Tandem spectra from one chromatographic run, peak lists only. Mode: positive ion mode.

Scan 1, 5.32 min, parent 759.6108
**intense (30-100%)** 701.5582
**moderate (10-30%)** 184.0730, 759.6084

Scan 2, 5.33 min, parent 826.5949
**intense (30-100%)** 808.5810, 826.5897
**moderate (10-30%)** 184.0719
**faint (0-10%)** 185.0775, 549.4813, 549.4958, 643.4623, 643.5869, 723.5280, 723.5515, 766.4841, 766.5410, 767.4438, 767.4781, 767.5274, 767.5623, 767.5899, 767.6186, 806.5244, 822.5562

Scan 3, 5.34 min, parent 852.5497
**intense (30-100%)** 575.5009, 852.5568
**moderate (10-30%)** 834.5900
**faint (0-10%)** 184.0726, 185.0768, 186.0833, 669.4734, 724.5339, 764.4175, 792.4968, 793.4688, 794.5910, 821.5225, 835.5253

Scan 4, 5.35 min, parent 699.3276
**intense (30-100%)** 639.1575
**moderate (10-30%)** 522.1443, 595.1708, 638.1642, 657.1522
**faint (0-10%)** 184.0745, 421.3393, 499.1395, 516.4459, 521.1290, 579.5197, 580.1382, 580.1671, 594.1709, 595.1392, 595.2079, 601.5225, 639.2904, 640.4636, 657.1779, 657.2091, 681.5405, 681.5645, 682.3860, 682.4103, 682.4665, 699.3173

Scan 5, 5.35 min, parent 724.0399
**intense (30-100%)** 540.4741, 541.4789, 664.4670, 665.4695
**faint (0-10%)** 146.9825, 500.4763, 518.4929, 721.2539, 722.2197, 724.0370

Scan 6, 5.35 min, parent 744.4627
**intense (30-100%)** 184.0730, 219.1728, 632.3370, 688.3930
**moderate (10-30%)** 723.5300
**faint (0-10%)** 163.1116, 185.0724, 308.2943, 311.2753, 353.3547, 448.3365, 540.4674, 561.2923, 575.2617, 576.2692, 640.1418, 643.3033, 643.3153, 666.4936, 685.4611, 700.1517, 706.5037, 709.5758, 726.5598

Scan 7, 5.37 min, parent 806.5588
**intense (30-100%)** 806.5573
**moderate (10-30%)** 184.0733, 661.4651
**faint (0-10%)** 415.2667, 541.4706, 550.3452, 606.4141, 623.4567, 660.4620, 662.4600, 665.4543, 665.4830, 690.4679, 706.4650, 723.5616, 724.5450, 747.4454, 747.4902, 747.5187, 748.5494, 760.5524, 789.5255, 803.9883

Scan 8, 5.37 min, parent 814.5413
**intense (30-100%)** 339.2895, 361.2711, 797.5230
**moderate (10-30%)** 184.0736, 387.2899, 518.2733, 723.5426, 724.5237, 754.4950, 756.5556, 779.5141
**faint (0-10%)** 185.0763, 194.1201, 337.2770, 541.4644, 643.3132, 665.4628, 695.4075, 724.5801, 725.5189, 754.4597, 755.4690, 755.5194, 755.5372, 756.5140, 756.5880, 779.5441, 796.5430

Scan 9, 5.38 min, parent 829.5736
**intense (30-100%)** 184.0732, 811.6071
**moderate (10-30%)** 185.0764
**faint (0-10%)** 684.4463, 826.8995

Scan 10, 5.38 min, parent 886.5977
**intense (30-100%)** 828.5488, 886.5961
**faint (0-10%)** 184.0744, 609.5115, 665.4427, 683.2734, 724.5370, 780.4889, 810.5798, 810.6183, 826.4520, 826.5291, 827.4586, 828.6588, 869.5507

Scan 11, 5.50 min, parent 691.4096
**intense (30-100%)** 184.0724, 185.0762, 413.2657
**moderate (10-30%)** 186.0767, 301.1394, 691.4038
**faint (0-10%)** 124.9995, 673.5491, 689.3579

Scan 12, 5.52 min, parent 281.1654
**intense (30-100%)** 149.0235, 150.0267, 151.0287
**moderate (10-30%)** 207.0915, 281.1646
**faint (0-10%)** 65.0402, 93.0346, 94.0384, 121.0303, 122.0330, 123.0347, 202.0499, 205.0838, 206.0904

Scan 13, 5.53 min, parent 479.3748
**intense (30-100%)** 88.1131, 419.3533, 433.3658
**moderate (10-30%)** 89.1153, 391.3507, 461.3600
**faint (0-10%)** 55.0601, 59.0627, 83.0899, 88.0807, 95.0905, 97.1067, 125.0591, 127.0361, 127.0754, 141.0503, 149.0263, 153.0576, 155.0677, 167.0659, 177.1556, 183.0628, 251.1638, 289.2871, 293.2138, 307.2957, 338.2752, 363.3174, 391.2856, 391.3726, 413.2758, 415.3687, 419.3808, 430.3802, 437.3588, 443.3695

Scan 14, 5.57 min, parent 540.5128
**intense (30-100%)** 540.5051
**moderate (10-30%)** 59.0627
**faint (0-10%)** 88.1127, 89.1127, 261.1101, 262.1054, 264.2692, 281.0519, 301.1332, 403.3654, 453.3896, 454.2607, 482.2643, 482.4487, 487.4575, 496.3239, 499.3596, 523.3036

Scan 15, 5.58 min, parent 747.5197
**intense (30-100%)** 301.1391, 469.3603, 689.5558, 747.5168
**moderate (10-30%)** 184.0727, 575.4923
**faint (0-10%)** 185.0791, 451.3744, 469.3284, 558.4682, 569.4424, 682.5110, 730.5580, 741.5516, 741.5803, 742.5327, 742.5872, 743.5586, 743.5977

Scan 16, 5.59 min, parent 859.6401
**intense (30-100%)** 413.2646
**moderate (10-30%)** 469.3651
**faint (0-10%)** 59.0640, 411.9568, 469.3357, 674.5258, 752.4976, 777.5119, 801.5587, 801.6232

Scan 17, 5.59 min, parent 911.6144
**intense (30-100%)** 911.6121
**moderate (10-30%)** 826.5389
**faint (0-10%)** 516.3020, 517.3044, 633.1752, 643.4476, 643.4740, 767.4403, 767.4767, 824.6160, 827.5285, 829.5328, 829.5593, 853.4968, 853.5817, 853.6315, 867.5073, 867.5424, 880.4993

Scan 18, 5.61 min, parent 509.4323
**intense (30-100%)** 509.4295
**moderate (10-30%)** 59.0627, 451.3764
**faint (0-10%)** 85.1057, 119.0249, 177.0836, 177.0899, 191.1117, 231.0595, 301.1462, 321.2408, 373.3054, 391.3214, 409.3294, 409.3438, 423.1476, 451.3492

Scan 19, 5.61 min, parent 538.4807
**intense (30-100%)** 88.1120, 451.3699, 538.4862
**moderate (10-30%)** 223.0758, 293.2116, 307.2296, 409.3275, 480.2617, 503.3851, 505.1187, 521.5121
**faint (0-10%)** 57.0741, 85.1005, 117.0719, 130.1312, 151.0793, 165.0914, 167.9884, 177.0660, 177.0801, 207.0265, 223.1274, 281.0468, 301.1299, 409.3491, 451.4086, 503.4224, 521.2761, 536.7931

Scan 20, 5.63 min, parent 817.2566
**intense (30-100%)** 184.0738, 219.1762, 730.5387, 817.2597
**moderate (10-30%)** 179.1064, 564.3472, 582.3414, 632.3486, 688.3943, 800.5125
**faint (0-10%)** 59.0608, 185.0821, 217.1572, 220.1822, 346.1803, 364.2966, 470.2220, 519.2640, 519.2961, 526.2715, 530.2551, 576.2644, 632.3243, 641.5212, 688.3774, 744.4630, 759.5505, 759.5816, 767.4709, 782.5131, 800.4867, 800.5441, 800.5581, 805.5403, 808.5856

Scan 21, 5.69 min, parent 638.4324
**intense (30-100%)** 621.3099, 638.4314
**moderate (10-30%)** 88.1131, 509.1862, 565.2430
**faint (0-10%)** 215.1451, 271.2030, 279.1138, 335.1748, 453.1171, 565.2763

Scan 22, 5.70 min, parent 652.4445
**intense (30-100%)** 652.4525
**moderate (10-30%)** 102.1277, 551.3328, 635.3762
**faint (0-10%)** 60.0842, 101.1053, 101.1173, 301.1353, 301.1507, 383.1345, 439.1958, 495.2693, 634.4888, 634.5012, 635.3499

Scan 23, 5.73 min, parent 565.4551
**intense (30-100%)** 489.3891, 565.4593
**moderate (10-30%)** 59.0629, 429.3686
**faint (0-10%)** 137.0996, 177.0918, 191.1542, 261.1789, 373.3245, 383.3777, 401.3771, 505.4256, 509.1998, 547.4270, 547.4517, 548.3966

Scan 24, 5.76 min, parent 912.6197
**intense (30-100%)** 854.5635, 912.6174
**faint (0-10%)** 184.0738, 550.3270, 635.5345, 814.5411, 827.5394, 827.5668, 852.5442, 868.5227, 895.5929

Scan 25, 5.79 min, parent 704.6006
**intense (30-100%)** 184.0726, 185.0758
**faint (0-10%)** 86.0973, 124.9994, 686.5659, 702.3318

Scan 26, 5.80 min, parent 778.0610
**intense (30-100%)** 595.4680, 719.4604
**moderate (10-30%)** 573.4871, 703.5745, 725.5568
**faint (0-10%)** 146.9811, 184.0729, 756.5546, 757.5579, 776.0524, 778.0502

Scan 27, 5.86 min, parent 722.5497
**intense (30-100%)** 722.5465
**faint (0-10%)** 184.0724, 280.2594, 346.0151, 462.8020, 502.4988, 520.5085, 682.4402, 682.4661, 693.0064, 693.4963, 693.5249, 720.2568, 720.7338

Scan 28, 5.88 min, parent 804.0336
**intense (30-100%)** 184.0727, 621.4772, 745.4688
**moderate (10-30%)** 703.5721, 783.5710
**faint (0-10%)** 86.0973, 125.0005, 146.9823, 185.0758, 219.1738, 220.1779, 599.4982, 620.4758, 704.5621, 744.4736, 745.5581, 778.5320, 780.5352, 782.5724, 784.5706, 785.5789, 786.5946, 801.9897

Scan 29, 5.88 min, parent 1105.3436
**intense (30-100%)** 703.5670, 725.5513, 1105.3358
**moderate (10-30%)** 184.0724, 666.4783, 704.5712, 726.5577, 782.5626, 804.5510
**faint (0-10%)** 542.4958, 621.4936, 667.4738, 701.3146, 704.6149, 705.5682, 705.5846, 727.5484, 745.4753, 780.5170, 781.5855, 802.5110, 805.5524, 806.5757

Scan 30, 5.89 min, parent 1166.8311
**intense (30-100%)** 725.5523, 1166.8259
**moderate (10-30%)** 828.5488
**faint (0-10%)** 184.0694, 542.4805, 543.5062, 666.4742, 703.5708, 704.5682, 705.5626, 705.6000, 726.5505, 726.5800, 782.5762, 802.5278, 806.5948, 826.5900, 829.5235, 829.5822, 969.4692, 1106.7834, 1136.8396

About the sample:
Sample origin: Mus musculus
Study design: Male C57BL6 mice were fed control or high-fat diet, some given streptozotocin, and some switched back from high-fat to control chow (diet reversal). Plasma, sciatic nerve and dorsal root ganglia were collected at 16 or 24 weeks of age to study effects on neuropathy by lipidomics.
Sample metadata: material: plasma; treatment: high-fat diet; strain: C57BL/6; time: 16 weeks of age
Data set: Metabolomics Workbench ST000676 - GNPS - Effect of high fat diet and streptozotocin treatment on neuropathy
